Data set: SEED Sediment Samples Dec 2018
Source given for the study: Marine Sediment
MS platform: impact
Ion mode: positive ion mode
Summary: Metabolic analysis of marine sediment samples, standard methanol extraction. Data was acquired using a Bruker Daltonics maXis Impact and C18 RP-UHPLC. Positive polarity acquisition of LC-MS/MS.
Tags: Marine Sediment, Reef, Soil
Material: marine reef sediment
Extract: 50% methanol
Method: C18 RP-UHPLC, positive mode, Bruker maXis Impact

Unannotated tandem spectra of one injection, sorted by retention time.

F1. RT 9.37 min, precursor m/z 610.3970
strong (>30%): 610.3971
medium (5-30%): 200.9519
weak (<5%): 64.9788 90.9768 158.9636 216.9220 226.9513 227.2009 228.2009 336.9265

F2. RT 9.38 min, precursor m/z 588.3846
strong (>30%): 588.3845
weak (<5%): 227.2023

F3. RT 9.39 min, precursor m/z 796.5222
strong (>30%): 796.5245
medium (5-30%): 158.9646 226.9503 252.8772 320.8635 388.8502 456.8410 647.4036 647.9025
weak (<5%): 90.9762 216.9216 242.9398 307.2600 318.8662 336.9252 386.8561 430.9047 589.3903 730.9875 760.7764 793.5159 795.0063

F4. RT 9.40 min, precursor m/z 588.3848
strong (>30%): 588.3840
weak (<5%): 200.9495 227.2016 228.2044

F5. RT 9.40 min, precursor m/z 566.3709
strong (>30%): 566.3705
weak (<5%): 90.9753 158.9622 226.9515 227.1992

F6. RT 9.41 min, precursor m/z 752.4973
strong (>30%): 752.4966
medium (5-30%): 603.3740 603.8754
weak (<5%): 158.9649 177.1083 200.9542 216.9227 218.9194 226.9511 307.2621 308.2693 321.2412 352.9096 362.9215 410.8501 604.3740 604.8707 605.3758 709.3679 749.5131 750.0015 750.4888

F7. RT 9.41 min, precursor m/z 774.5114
strong (>30%): 774.5104
medium (5-30%): 90.9775 158.9628 200.9508 226.9518 336.9252 362.9229 625.3913 625.8821 771.5249
weak (<5%): 174.9520 216.9188 232.9142 294.8613 300.8999 307.2669 310.9299 368.8888 378.9153 404.9143 430.9101 436.8739 472.8977 771.0085 772.0123 772.4919

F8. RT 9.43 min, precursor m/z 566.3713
strong (>30%): 566.3706
weak (<5%): 90.9767 158.9644 226.9505 227.2005

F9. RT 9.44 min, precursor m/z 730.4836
strong (>30%): 730.4830
medium (5-30%): 200.9505 226.9503 320.8636 388.8483 581.3604 581.8555 582.3583
weak (<5%): 80.9479 140.0685 158.9633 218.9196 252.8758 254.9010 264.9260 294.8621 321.8649 336.9259 353.8020 456.8333 566.3793 582.8627 727.4955 728.4731

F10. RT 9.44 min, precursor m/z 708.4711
strong (>30%): 708.4704
medium (5-30%): 200.9526 559.3460 559.8479 560.3477
weak (<5%): 158.9653 174.9531 216.9178 226.9526 300.8988 307.2609 310.8398 310.9281 320.8629 336.9250 362.9238 368.9009 437.1894 544.3657 560.8513 651.4148 706.4471

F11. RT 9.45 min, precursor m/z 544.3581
strong (>30%): 544.3576
weak (<5%): 200.9535 226.8776 227.2001

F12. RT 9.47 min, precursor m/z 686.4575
strong (>30%): 686.4572
medium (5-30%): 158.9656 216.9223 226.9520 537.3329 537.8372
weak (<5%): 200.9535 310.9237 316.8677 321.2381 336.9322 346.7930 538.3310

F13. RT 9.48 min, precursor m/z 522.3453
strong (>30%): 522.3445
weak (<5%): 80.9487 132.9891 158.9621 184.8886 200.9524 252.8728

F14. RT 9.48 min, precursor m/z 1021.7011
strong (>30%): 1021.7012
weak (<5%): 227.2014

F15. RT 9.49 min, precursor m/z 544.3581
strong (>30%): 200.9517 544.3575
medium (5-30%): 158.9637 184.8881 216.9263 226.8751 226.9538 252.8743 294.8634 320.8647

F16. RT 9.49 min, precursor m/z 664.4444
strong (>30%): 200.9517 664.4446
medium (5-30%): 90.9772 158.9665 226.9511 320.8674 515.3195 515.8242
weak (<5%): 128.9539 184.8885 190.9255 216.9232 252.8782 326.8985 495.2627

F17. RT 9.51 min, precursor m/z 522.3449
strong (>30%): 522.3433
medium (5-30%): 184.8895 252.8782
weak (<5%): 80.9512 90.9758 200.9516 227.2021 320.8661 507.4138 519.2579

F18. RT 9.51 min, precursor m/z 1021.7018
strong (>30%): 1021.7010
weak (<5%): 90.9768 158.9650 200.9526 226.9503 227.2005 228.2050 336.9305 420.8826 514.8748 582.8785

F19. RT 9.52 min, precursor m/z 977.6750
strong (>30%): 977.6754
weak (<5%): 227.2007

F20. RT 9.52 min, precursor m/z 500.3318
strong (>30%): 158.9637 500.3320
medium (5-30%): 90.9774 184.8884 226.9512 252.8781
weak (<5%): 182.8934 226.8778 320.8616

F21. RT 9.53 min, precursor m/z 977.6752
strong (>30%): 977.6747
weak (<5%): 226.9515 227.2001 228.2037

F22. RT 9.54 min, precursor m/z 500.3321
strong (>30%): 90.9759 158.9641 226.9502 252.8752 500.3313
medium (5-30%): 184.8885 320.8619
weak (<5%): 182.8977

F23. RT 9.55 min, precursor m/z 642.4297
strong (>30%): 640.4448 642.4288
medium (5-30%): 200.9518 226.9501
weak (<5%): 311.2962 346.7850 639.4215

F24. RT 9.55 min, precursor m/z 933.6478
strong (>30%): 933.6489
weak (<5%): 227.2008

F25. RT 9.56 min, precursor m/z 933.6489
strong (>30%): 933.6486
weak (<5%): 227.2005

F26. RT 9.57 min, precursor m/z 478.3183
strong (>30%): 216.9228 226.9530 475.3193 478.3173
medium (5-30%): 80.9468 140.0668 158.9643 184.8848 226.8759

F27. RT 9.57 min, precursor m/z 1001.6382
strong (>30%): 933.6479 934.6526
medium (5-30%): 226.9507 935.6552 998.7200

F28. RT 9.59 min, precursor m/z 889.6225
strong (>30%): 889.6226
weak (<5%): 227.1998

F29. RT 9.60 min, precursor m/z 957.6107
strong (>30%): 889.6218 890.6253
medium (5-30%): 226.9500 891.6310 953.6919 954.6943

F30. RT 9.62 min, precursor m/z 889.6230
strong (>30%): 889.6224
weak (<5%): 227.2015

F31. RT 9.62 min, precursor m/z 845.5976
strong (>30%): 845.5963

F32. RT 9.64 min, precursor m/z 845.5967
strong (>30%): 845.5966

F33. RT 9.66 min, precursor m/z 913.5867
strong (>30%): 845.5955 846.6027
medium (5-30%): 158.9635 200.9514 216.9212 226.9506 232.9095 336.9290 368.8891 847.6118 909.6625 910.6656 911.6558 913.5967
weak (<5%): 378.9163

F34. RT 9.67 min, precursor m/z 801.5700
strong (>30%): 801.5703

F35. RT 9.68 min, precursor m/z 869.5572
strong (>30%): 801.5700 802.5739
medium (5-30%): 226.9509 803.5793

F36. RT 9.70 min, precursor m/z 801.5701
strong (>30%): 801.5706

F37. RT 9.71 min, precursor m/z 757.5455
strong (>30%): 757.5442

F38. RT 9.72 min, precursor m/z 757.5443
strong (>30%): 757.5443

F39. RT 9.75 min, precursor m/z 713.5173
strong (>30%): 713.5176

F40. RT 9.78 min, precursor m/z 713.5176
strong (>30%): 713.5178

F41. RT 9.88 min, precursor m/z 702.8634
strong (>30%): 158.9646 226.9517
medium (5-30%): 90.9763 200.9513 294.9368 362.8513 362.9244 698.9874 699.4849 699.9802
weak (<5%): 227.9546 700.4734

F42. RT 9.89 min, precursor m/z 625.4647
strong (>30%): 625.4651
medium (5-30%): 622.0286
weak (<5%): 158.9630 216.9237 226.9513 477.9914 540.0070 558.0184 623.0316

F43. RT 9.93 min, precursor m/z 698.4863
strong (>30%): 226.9516 698.4888
medium (5-30%): 158.9639 200.9519 218.9189 294.9369 362.9246
weak (<5%): 90.9773 232.9088 362.8489 430.8347

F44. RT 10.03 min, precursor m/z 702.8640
strong (>30%): 226.9511
medium (5-30%): 90.9764 158.9640 200.9533 227.9543 294.9375 362.9243 699.4749 700.4694
weak (<5%): 216.9221 362.8496 430.9136

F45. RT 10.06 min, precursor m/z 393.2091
strong (>30%): 393.2077
medium (5-30%): 90.9759 158.9649 391.1886
weak (<5%): 226.9513

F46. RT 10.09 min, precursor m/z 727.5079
strong (>30%): 216.9214 226.9514 727.5048
medium (5-30%): 90.9776 158.9652 190.9243 200.9510 218.9199 252.8766 320.8625 388.8453 420.8982 456.8402 685.4389 704.1140 704.4297 725.4598
weak (<5%): 227.9611 321.8634 362.9500 686.4340 687.4431

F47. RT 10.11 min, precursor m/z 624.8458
strong (>30%): 622.0284
medium (5-30%): 158.9640 216.9235 226.9505 540.0054 623.0317
weak (<5%): 477.9893 558.0188

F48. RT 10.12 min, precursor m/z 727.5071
strong (>30%): 158.9650 226.9514 727.5091
medium (5-30%): 200.9533 216.9223 218.9202 252.8757 320.8611 336.9286 388.8524 420.8844 456.8391 685.4352 686.4362 704.1121 704.4385 705.1014 725.4729
weak (<5%): 190.9220

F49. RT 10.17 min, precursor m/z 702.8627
strong (>30%): 226.9510
medium (5-30%): 158.9640 200.9519 294.9402 362.9260
weak (<5%): 90.9761 216.9216 227.9554 430.9140 699.4615

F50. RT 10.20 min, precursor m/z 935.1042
strong (>30%): 158.9639 226.9520 935.1050
medium (5-30%): 90.9763 190.9257 200.9504 216.9255 294.9380 336.9251 352.8964 362.9261 388.8528 394.8860 404.9145 420.9037 430.9134 456.8375 462.8747 524.8290 530.8636 598.8484 869.0638 890.5487 904.0757 931.6459 932.1581
weak (<5%): 218.9174 320.8655

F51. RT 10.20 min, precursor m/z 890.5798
strong (>30%): 226.9517 890.5779
medium (5-30%): 158.9625 200.9514 216.9249 217.9280 218.9203 227.9517 243.9430 284.9118 310.9212 336.9254 344.8618 352.9030 354.8979 362.9253 378.9149 388.8469 394.8806 410.8618 412.8627 420.8849 430.9027 480.8524 488.8711 616.8281 750.4550
weak (<5%): 446.9009
